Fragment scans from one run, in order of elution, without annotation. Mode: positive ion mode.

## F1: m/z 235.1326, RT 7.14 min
235.132 [100.0]
217.122 [14.5]
217.086 [5.2]
203.069 [3.5]
199.111 [4.4]
193.122 [9.1]
191.070 [5.6]
189.127 [17.0]
189.091 [6.4]
179.070 [21.1]
177.091 [61.8]
176.047 [14.3]
175.112 [15.8]
175.075 [8.5]
173.132 [3.6]
171.117 [6.8]
161.132 [6.8]
161.096 [7.1]
157.101 [4.4]
151.075 [13.2]
147.117 [11.0]
147.080 [6.3]
145.101 [4.4]
135.080 [3.9]
133.101 [7.8]
131.086 [5.4]
131.049 [4.8]
123.080 [4.3]
119.086 [11.0]
109.065 [4.3]
109.028 [3.7]
107.085 [5.8]
105.070 [7.7]
95.086 [3.4]
93.070 [4.3]
91.054 [5.5]

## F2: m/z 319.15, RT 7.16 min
319.152 [100.0]
301.179 [39.0]
301.143 [40.4]
283.169 [21.9]
283.133 [15.3]
273.184 [22.1]
273.148 [34.5]
259.132 [17.4]
255.174 [15.4]
255.137 [24.2]
245.154 [13.4]
241.122 [15.9]
231.138 [15.5]
227.144 [16.1]
213.127 [18.3]
199.148 [14.4]
199.111 [16.5]
187.112 [13.2]
185.133 [16.3]
173.096 [17.9]
171.117 [22.0]
161.096 [16.4]
159.117 [18.6]
157.101 [19.6]
149.096 [15.6]
145.101 [21.0]
135.080 [14.3]
133.101 [17.0]
129.018 [16.1]
123.080 [13.5]
121.101 [15.7]
119.085 [20.8]
109.064 [16.1]
107.086 [19.0]
105.070 [14.0]
95.085 [14.7]

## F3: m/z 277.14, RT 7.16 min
277.143 [100.0]
259.168 [19.8]
259.132 [46.9]
241.122 [17.4]
231.138 [47.8]
219.102 [22.4]
217.122 [30.2]
213.127 [23.7]
203.106 [19.3]
199.112 [20.6]
189.127 [21.6]
189.091 [20.6]
185.132 [20.9]
185.096 [15.1]
175.112 [17.9]
175.076 [16.0]
173.132 [16.1]
173.096 [14.6]
171.117 [27.6]
159.117 [21.6]
159.080 [17.8]
157.101 [23.9]
147.117 [14.2]
147.080 [19.1]
145.101 [27.3]
143.086 [20.3]
135.080 [16.4]
131.085 [20.7]
121.065 [15.1]
119.085 [24.6]
109.101 [14.0]
109.065 [22.4]
107.085 [23.1]
105.070 [16.6]
95.085 [15.6]
81.070 [13.9]

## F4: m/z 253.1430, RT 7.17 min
253.143 [100.0]
235.133 [29.3]
221.117 [14.3]
217.123 [10.6]
207.138 [14.9]
195.101 [6.6]
193.122 [17.1]
193.086 [9.5]
189.127 [12.1]
179.106 [18.0]
175.112 [12.2]
171.116 [5.0]
161.132 [6.3]
161.096 [10.3]
151.111 [5.5]
151.075 [7.1]
149.096 [5.8]
147.117 [10.1]
147.080 [5.6]
139.075 [19.8]
137.096 [10.6]
137.060 [8.1]
135.080 [5.7]
133.101 [11.9]
123.080 [7.6]
121.101 [7.2]
119.085 [9.0]
111.080 [6.5]
109.101 [6.4]
109.065 [7.1]
107.085 [10.0]
105.070 [7.4]
95.085 [9.0]
93.070 [6.4]
83.049 [6.6]
81.070 [5.7]

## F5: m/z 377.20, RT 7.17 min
377.195 [100.0]
359.186 [38.5]
359.148 [16.8]
341.175 [19.7]
331.190 [14.7]
313.179 [19.8]
299.164 [16.4]
299.127 [12.3]
295.169 [13.3]
281.153 [13.0]
257.153 [15.2]
215.107 [12.3]
197.133 [12.4]
187.112 [18.4]
185.132 [12.6]
183.117 [13.6]
175.112 [12.7]
173.096 [13.4]
171.117 [15.7]
161.096 [12.6]
159.117 [17.2]
159.081 [13.1]
157.100 [14.0]
147.080 [13.4]
145.101 [16.3]
135.080 [16.4]
133.101 [12.4]
121.101 [15.8]
119.085 [21.2]
109.065 [21.2]
107.085 [15.5]
105.070 [18.0]
95.085 [14.1]
95.049 [15.0]
93.070 [19.8]
81.070 [19.5]

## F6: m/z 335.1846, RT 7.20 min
335.184 [100.0]
317.174 [42.2]
317.137 [19.9]
299.163 [26.0]
289.179 [18.8]
289.143 [13.1]
275.162 [12.0]
271.169 [28.9]
271.133 [13.4]
257.153 [13.5]
243.138 [17.0]
229.122 [13.2]
215.107 [12.1]
213.127 [12.3]
197.132 [11.0]
187.112 [15.9]
175.111 [11.1]
173.096 [14.3]
171.117 [15.0]
161.096 [11.6]
159.117 [14.9]
157.101 [14.1]
149.096 [13.1]
145.101 [16.8]
135.080 [12.1]
133.101 [10.8]
131.086 [11.4]
123.081 [14.0]
121.101 [13.2]
119.085 [15.8]
109.101 [12.0]
109.065 [13.1]
107.085 [14.8]
105.070 [11.3]
95.086 [11.6]
93.070 [13.7]

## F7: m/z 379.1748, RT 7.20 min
379.172 [100.0]
362.168 [20.7]
361.201 [24.8]
361.164 [63.7]
343.189 [31.2]
343.154 [32.9]
333.169 [27.5]
315.194 [22.7]
315.158 [33.7]
301.143 [25.2]
297.148 [26.0]
273.149 [19.9]
269.153 [24.8]
259.132 [19.8]
255.139 [20.7]
191.107 [22.4]
189.091 [20.7]
185.132 [20.7]
173.096 [23.0]
171.116 [24.8]
161.096 [19.9]
159.117 [29.2]
157.101 [29.4]
151.075 [20.0]
145.101 [23.6]
135.080 [24.8]
123.080 [27.2]
121.064 [21.6]
119.085 [30.2]
109.065 [28.9]
107.085 [33.6]
105.070 [24.4]
95.085 [24.3]
95.049 [23.6]
93.070 [31.2]
81.070 [26.7]

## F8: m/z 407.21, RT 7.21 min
407.209 [100.0]
389.198 [37.4]
389.158 [26.8]
371.186 [46.2]
343.191 [36.2]
325.179 [31.3]
311.162 [24.4]
297.184 [20.8]
197.133 [21.6]
191.106 [24.2]
187.112 [23.5]
185.097 [21.7]
171.117 [22.3]
169.101 [18.8]
161.096 [19.3]
159.117 [23.5]
159.080 [18.6]
157.101 [23.5]
149.096 [23.3]
147.080 [19.5]
145.101 [24.5]
137.096 [21.7]
133.101 [22.8]
131.086 [19.8]
123.080 [36.8]
121.101 [25.2]
121.065 [20.3]
119.085 [26.9]
109.065 [28.2]
107.085 [30.3]
105.070 [27.8]
97.065 [20.6]
95.085 [23.1]
95.049 [28.2]
93.070 [25.3]
85.065 [22.4]

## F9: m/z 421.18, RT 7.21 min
421.176 [100.0]
403.212 [26.6]
403.166 [27.2]
385.202 [24.2]
385.163 [26.6]
357.167 [28.6]
339.158 [22.4]
311.164 [19.3]
255.138 [19.5]
199.111 [20.1]
191.106 [20.9]
187.112 [22.0]
173.096 [23.4]
169.101 [20.8]
163.076 [22.7]
161.096 [19.4]
159.116 [27.4]
157.101 [19.4]
151.075 [21.1]
147.117 [20.5]
145.101 [28.0]
137.060 [20.1]
135.080 [25.2]
133.102 [29.1]
123.081 [27.9]
121.101 [23.4]
119.085 [33.5]
109.101 [24.1]
109.065 [28.3]
107.086 [30.5]
97.065 [23.9]
95.086 [33.5]
95.049 [25.1]
93.070 [25.5]
85.065 [20.1]
81.070 [25.1]

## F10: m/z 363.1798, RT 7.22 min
363.179 [100.0]
345.207 [16.7]
345.169 [63.3]
327.159 [33.5]
317.175 [43.9]
303.159 [18.1]
299.164 [43.0]
285.148 [23.0]
281.153 [24.1]
271.169 [26.8]
257.153 [22.2]
243.138 [17.3]
229.122 [15.7]
225.129 [16.0]
211.148 [15.6]
187.111 [18.4]
173.096 [16.3]
171.117 [18.7]
161.096 [17.5]
159.117 [18.8]
157.101 [21.6]
149.096 [18.2]
145.101 [21.9]
135.080 [18.4]
131.085 [18.8]
123.080 [16.4]
121.101 [17.1]
121.065 [15.3]
119.086 [21.4]
109.065 [20.7]
107.085 [18.1]
105.070 [17.4]
95.085 [22.2]
95.049 [16.8]
93.070 [18.8]
83.049 [16.9]

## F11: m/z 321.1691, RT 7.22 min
321.168 [100.0]
303.196 [17.8]
303.159 [60.9]
285.183 [12.3]
285.148 [27.2]
275.163 [28.2]
261.148 [28.6]
257.153 [33.6]
243.138 [24.8]
229.159 [15.8]
217.123 [12.5]
215.144 [18.8]
201.127 [17.8]
201.091 [13.9]
187.111 [16.7]
175.112 [13.0]
173.132 [14.2]
173.096 [16.0]
171.117 [19.8]
161.096 [15.1]
159.116 [15.3]
157.101 [15.9]
149.096 [16.7]
145.101 [19.6]
135.080 [13.7]
133.101 [13.6]
123.080 [14.8]
121.101 [12.6]
119.085 [19.7]
109.065 [20.5]
107.085 [25.1]
105.070 [15.0]
95.085 [13.0]
93.070 [17.4]
83.049 [15.0]
81.070 [14.9]

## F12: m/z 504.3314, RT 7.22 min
504.332 [100.0]
486.321 [34.3]
430.331 [7.4]
110.096 [96.8]
109.065 [3.6]
93.070 [6.2]

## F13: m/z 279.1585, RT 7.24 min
279.158 [100.0]
261.148 [63.0]
243.138 [32.2]
233.153 [45.6]
233.117 [21.3]
219.137 [38.7]
219.101 [23.1]
215.143 [30.6]
205.121 [22.0]
201.127 [32.9]
187.111 [24.5]
179.107 [23.5]
177.091 [27.8]
175.112 [24.4]
173.132 [37.1]
173.096 [25.3]
163.075 [22.5]
161.096 [26.6]
159.117 [32.2]
159.080 [29.8]
157.101 [20.1]
149.096 [22.7]
149.023 [34.0]
147.080 [27.2]
145.101 [30.3]
135.080 [29.5]
133.101 [30.2]
131.085 [22.2]
123.080 [22.1]
121.101 [22.8]
119.086 [35.2]
109.065 [24.3]
107.085 [31.2]
105.070 [27.5]
93.070 [20.6]
81.070 [20.5]

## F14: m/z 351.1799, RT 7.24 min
351.178 [100.0]
333.206 [65.6]
333.168 [64.9]
315.195 [57.4]
315.158 [49.5]
305.174 [37.5]
287.164 [58.6]
269.153 [34.8]
245.154 [30.1]
203.107 [30.5]
189.127 [36.8]
183.101 [47.5]
171.117 [39.1]
165.091 [32.3]
161.096 [31.7]
159.117 [37.4]
157.101 [33.0]
151.075 [32.5]
149.096 [34.4]
147.116 [32.8]
145.101 [37.1]
135.080 [37.0]
133.101 [37.3]
125.096 [40.7]
123.080 [34.2]
121.101 [36.6]
119.085 [40.5]
111.080 [29.3]
109.101 [41.3]
109.065 [50.0]
107.085 [53.1]
105.070 [30.4]
99.044 [78.5]
95.085 [32.9]
95.049 [30.0]
93.070 [35.8]

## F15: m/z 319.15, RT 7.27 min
319.152 [100.0]
301.179 [31.5]
301.143 [31.8]
283.169 [17.7]
283.132 [14.2]
273.184 [18.4]
273.148 [26.4]
259.133 [20.3]
255.174 [16.1]
255.138 [20.3]
241.122 [13.0]
231.138 [12.5]
227.143 [13.0]
217.121 [12.9]
213.127 [19.6]
199.112 [14.4]
187.111 [12.9]
185.132 [13.5]
173.096 [12.1]
171.117 [18.5]
161.096 [15.7]
159.117 [15.5]
157.101 [20.9]
145.101 [19.1]
143.085 [13.0]
135.080 [15.8]
133.101 [16.6]
131.085 [13.8]
129.018 [14.1]
121.101 [13.0]
119.085 [18.2]
109.065 [14.1]
108.081 [18.8]
105.070 [14.3]
95.085 [13.8]
81.070 [12.3]

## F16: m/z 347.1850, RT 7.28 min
347.184 [100.0]
329.174 [53.4]
329.138 [12.9]
311.164 [23.4]
301.179 [24.5]
287.164 [14.7]
283.169 [25.6]
273.184 [15.7]
269.153 [18.1]
255.174 [14.4]
241.157 [13.1]
227.143 [11.0]
227.107 [12.4]
211.148 [15.9]
199.111 [12.6]
187.148 [11.3]
185.132 [12.6]
185.096 [11.2]
175.112 [11.1]
171.116 [15.5]
161.096 [12.4]
159.117 [15.9]
157.101 [13.7]
147.081 [11.5]
145.101 [13.2]
143.085 [11.5]
135.080 [17.1]
133.101 [14.1]
131.086 [14.0]
121.101 [13.7]
119.085 [12.1]
109.101 [11.5]
107.085 [18.3]
105.070 [11.9]
95.085 [14.4]
93.070 [14.7]

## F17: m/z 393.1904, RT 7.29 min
393.187 [100.0]
375.180 [44.6]
357.168 [20.6]
329.174 [32.2]
315.159 [19.3]
311.163 [24.3]
283.169 [20.5]
269.154 [26.0]
255.138 [19.9]
217.122 [18.4]
211.148 [18.8]
197.132 [19.3]
189.091 [18.3]
185.132 [25.4]
177.091 [18.9]
173.096 [22.7]
171.116 [26.4]
163.075 [23.6]
161.096 [24.2]
159.117 [21.1]
149.096 [19.4]
145.101 [24.6]
137.096 [18.4]
135.080 [21.0]
133.101 [19.4]
131.086 [19.9]
123.080 [22.9]
121.101 [22.6]
119.085 [25.1]
109.101 [21.1]
109.065 [23.8]
107.085 [19.7]
97.065 [23.6]
95.085 [25.1]
95.049 [18.3]
93.070 [20.3]

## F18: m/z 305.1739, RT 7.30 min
305.174 [100.0]
287.163 [58.1]
287.128 [10.1]
269.153 [16.2]
263.163 [9.5]
259.169 [21.8]
247.132 [13.4]
245.153 [32.8]
241.158 [13.3]
229.122 [11.6]
227.143 [15.7]
205.122 [8.5]
203.106 [11.7]
201.127 [13.8]
199.148 [8.9]
187.112 [13.4]
185.133 [9.0]
185.096 [8.3]
175.111 [10.8]
173.132 [8.7]
173.096 [70.5]
171.117 [12.0]
161.096 [12.5]
159.116 [16.2]
157.101 [13.0]
151.075 [9.4]
149.096 [12.2]
145.101 [11.8]
143.086 [9.9]
133.101 [9.5]
131.085 [8.5]
119.086 [10.6]
109.065 [18.6]
107.085 [13.7]
105.070 [8.9]
93.070 [8.3]

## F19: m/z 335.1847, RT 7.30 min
335.184 [100.0]
317.174 [70.0]
317.138 [34.0]
299.164 [35.9]
289.179 [33.4]
289.143 [22.3]
271.169 [50.3]
257.153 [29.9]
257.116 [20.1]
243.138 [23.5]
229.123 [18.7]
215.143 [18.3]
211.148 [17.0]
201.127 [19.0]
187.112 [28.0]
185.132 [21.8]
173.132 [19.3]
173.096 [24.6]
171.116 [21.8]
161.096 [17.5]
159.117 [21.4]
157.101 [20.1]
145.101 [30.2]
135.080 [19.8]
133.101 [29.6]
131.086 [19.3]
123.080 [20.4]
121.101 [23.7]
119.085 [28.5]
109.101 [17.9]
109.065 [19.5]
107.085 [33.5]
105.070 [25.2]
95.086 [23.1]
93.070 [24.0]
81.070 [20.7]

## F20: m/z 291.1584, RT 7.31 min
291.157 [100.0]
273.184 [28.3]
273.148 [38.7]
273.113 [14.3]
255.137 [16.6]
245.153 [34.4]
231.137 [27.9]
231.102 [14.2]
227.143 [20.4]
217.123 [14.2]
213.127 [25.3]
203.106 [14.3]
199.111 [14.1]
189.128 [15.0]
187.111 [16.0]
185.132 [22.7]
175.112 [16.7]
171.117 [23.8]
161.096 [17.0]
159.117 [17.9]
157.101 [27.9]
149.096 [15.0]
145.101 [19.5]
143.086 [14.6]
137.060 [16.7]
135.080 [17.0]
131.085 [16.4]
121.101 [17.5]
119.085 [27.2]
111.081 [18.1]
109.065 [18.8]
107.086 [20.2]
105.070 [19.4]
95.085 [18.4]
93.070 [18.0]
81.070 [17.5]

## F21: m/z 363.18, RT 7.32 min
363.178 [100.0]
345.169 [51.3]
327.158 [25.0]
317.173 [25.5]
299.163 [28.0]
285.148 [13.7]
281.153 [16.0]
271.169 [22.5]
257.153 [11.2]
253.158 [11.3]
225.127 [11.1]
215.107 [12.3]
199.111 [11.6]
197.132 [12.4]
185.132 [12.2]
183.117 [11.5]
173.096 [14.9]
171.117 [16.6]
159.117 [15.5]
157.101 [16.2]
149.096 [11.6]
147.080 [11.7]
145.101 [16.4]
143.086 [12.4]
135.080 [14.6]
133.101 [13.2]
123.080 [11.9]
121.101 [16.1]
119.085 [17.9]
111.080 [11.0]
107.085 [19.6]
105.070 [12.8]
95.085 [14.7]
95.049 [13.8]
93.070 [14.1]
81.070 [11.2]

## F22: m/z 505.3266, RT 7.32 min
505.327 [74.9]
487.316 [100.0]
469.305 [35.1]
425.316 [5.6]
389.279 [6.6]
248.200 [3.6]
230.190 [3.1]
177.091 [3.7]

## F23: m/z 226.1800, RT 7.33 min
226.180 [100.0]
208.169 [11.6]
198.185 [9.5]
190.159 [3.7]
181.158 [12.4]
180.174 [71.5]
173.132 [9.3]
163.148 [32.0]
162.007 [2.9]
149.132 [2.3]
138.128 [5.1]
135.117 [4.0]
131.085 [4.7]
128.107 [2.5]
125.096 [3.0]
124.112 [8.3]
123.117 [2.9]
121.101 [14.2]
114.091 [5.0]
111.080 [6.3]
110.096 [5.2]
109.101 [4.5]
107.085 [18.5]
100.076 [4.5]
97.101 [14.7]
97.065 [6.0]
96.081 [3.3]
95.085 [19.7]
93.070 [9.4]
86.060 [3.0]
85.065 [2.4]
84.960 [2.3]
83.086 [21.1]
81.070 [25.7]
79.054 [5.4]

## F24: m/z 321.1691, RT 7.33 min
321.168 [100.0]
303.195 [21.2]
303.158 [70.1]
285.148 [29.1]
275.163 [31.9]
261.148 [30.2]
257.153 [44.1]
243.138 [28.1]
229.158 [17.0]
215.143 [22.6]
201.127 [20.3]
201.091 [18.6]
197.132 [17.9]
187.111 [15.0]
177.091 [15.2]
175.112 [17.0]
173.132 [19.0]
173.096 [19.1]
161.096 [17.7]
159.116 [25.3]
157.101 [19.1]
149.096 [17.9]
145.101 [22.9]
141.091 [20.8]
133.101 [16.5]
131.085 [17.4]
125.096 [38.1]
123.080 [18.7]
121.101 [16.7]
119.085 [27.1]
109.101 [16.8]
109.065 [22.7]
107.085 [35.9]
95.085 [20.2]
83.049 [37.3]
81.070 [16.7]

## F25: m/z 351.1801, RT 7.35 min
351.179 [100.0]
333.206 [47.1]
333.169 [86.9]
315.195 [39.7]
315.158 [45.5]
305.174 [37.8]
287.164 [65.2]
273.148 [38.5]
269.153 [39.0]
259.169 [34.4]
245.154 [30.1]
227.143 [33.3]
213.128 [29.9]
203.107 [34.0]
185.133 [32.3]
175.112 [30.8]
171.117 [32.6]
161.096 [32.0]
159.117 [39.3]
157.101 [39.0]
151.075 [28.9]
149.096 [31.1]
145.101 [44.3]
135.080 [41.1]
133.101 [34.5]
123.080 [39.5]
121.101 [40.6]
121.065 [32.0]
119.085 [38.3]
109.101 [36.4]
109.065 [50.1]
107.085 [49.1]
99.044 [28.3]
95.085 [38.5]
93.070 [32.6]
81.070 [33.3]

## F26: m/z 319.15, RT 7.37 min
319.153 [100.0]
301.179 [35.2]
301.143 [37.4]
283.169 [19.4]
273.182 [18.0]
273.148 [25.1]
259.169 [20.8]
255.174 [19.0]
255.138 [24.1]
241.159 [17.1]
227.142 [19.1]
215.128 [26.7]
213.127 [21.6]
189.091 [22.7]
185.133 [16.4]
175.112 [17.2]
173.096 [17.0]
171.117 [28.4]
161.096 [15.2]
159.117 [22.6]
157.101 [27.8]
145.101 [20.6]
143.086 [17.7]
135.080 [16.4]
133.101 [16.0]
129.055 [20.4]
129.018 [21.4]
121.065 [16.1]
119.085 [19.3]
111.044 [28.7]
109.065 [16.6]
107.086 [20.3]
105.070 [16.9]
101.060 [18.8]
95.086 [15.5]
83.049 [16.8]

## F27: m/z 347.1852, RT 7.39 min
347.184 [100.0]
329.174 [53.1]
329.138 [14.2]
311.163 [23.6]
301.179 [28.9]
287.164 [13.0]
283.169 [28.7]
269.153 [14.5]
255.174 [15.2]
241.158 [14.2]
227.142 [12.4]
227.106 [12.2]
213.128 [11.1]
199.112 [12.9]
187.111 [12.8]
183.117 [12.3]
175.111 [11.5]
173.096 [13.0]
171.117 [13.0]
161.096 [10.7]
159.117 [11.8]
157.101 [20.5]
149.096 [12.5]
145.101 [13.6]
135.081 [12.9]
133.101 [13.5]
131.085 [12.3]
121.101 [12.7]
121.065 [11.1]
119.085 [16.1]
109.065 [12.5]
107.086 [13.3]
105.070 [14.6]
95.085 [12.6]
93.070 [14.4]
81.070 [15.6]

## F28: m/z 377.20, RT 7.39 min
359.185 [100.0]
359.147 [37.0]
341.174 [65.4]
313.179 [64.9]
299.164 [43.7]
295.168 [42.0]
285.148 [28.9]
271.133 [30.1]
257.154 [29.6]
199.112 [33.2]
187.112 [30.2]
185.132 [29.4]
183.117 [31.4]
173.096 [45.2]
171.117 [37.1]
165.091 [33.7]
161.096 [43.0]
159.117 [44.8]
159.081 [29.7]
157.101 [38.1]
149.096 [32.1]
145.101 [39.1]
143.085 [32.5]
135.080 [39.1]
133.101 [39.7]
131.085 [30.9]
123.080 [35.0]
121.101 [32.8]
119.086 [44.2]
109.064 [30.2]
107.085 [40.5]
105.070 [38.7]
95.085 [44.7]
95.049 [33.4]
93.070 [36.2]
81.070 [31.5]

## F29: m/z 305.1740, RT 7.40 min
305.174 [100.0]
287.164 [58.5]
287.129 [12.5]
273.086 [15.5]
269.153 [18.0]
259.169 [22.7]
259.133 [9.8]
247.133 [14.7]
245.154 [19.1]
241.157 [11.1]
227.143 [12.5]
203.106 [21.1]
201.127 [11.7]
199.111 [9.9]
189.090 [9.8]
187.111 [12.3]
185.133 [12.0]
173.132 [10.6]
173.096 [20.6]
171.116 [10.7]
163.075 [12.6]
161.096 [12.7]
159.117 [15.3]
157.101 [14.2]
151.075 [9.9]
145.101 [13.0]
143.085 [9.5]
135.080 [12.0]
133.101 [11.0]
129.018 [9.6]
121.101 [9.6]
119.085 [13.1]
109.065 [13.9]
107.085 [11.2]
105.070 [10.2]
83.049 [10.7]

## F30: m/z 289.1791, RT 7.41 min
289.179 [41.6]
271.169 [28.2]
271.133 [10.2]
271.101 [8.3]
253.158 [8.1]
243.174 [8.8]
243.138 [9.6]
231.138 [19.3]
229.159 [21.3]
229.123 [8.0]
215.106 [7.1]
213.127 [14.6]
189.127 [8.4]
187.112 [12.8]
185.133 [7.4]
183.117 [8.4]
177.091 [8.1]
173.132 [7.1]
173.096 [10.6]
171.117 [9.6]
161.096 [7.2]
159.117 [9.3]
157.101 [8.6]
149.096 [100.0]
145.101 [9.1]
143.085 [7.0]
135.080 [20.7]
133.101 [7.5]
131.085 [9.3]
121.101 [7.4]
119.086 [9.6]
109.065 [9.4]
107.085 [7.7]
105.070 [6.6]
93.070 [7.2]
83.049 [11.6]
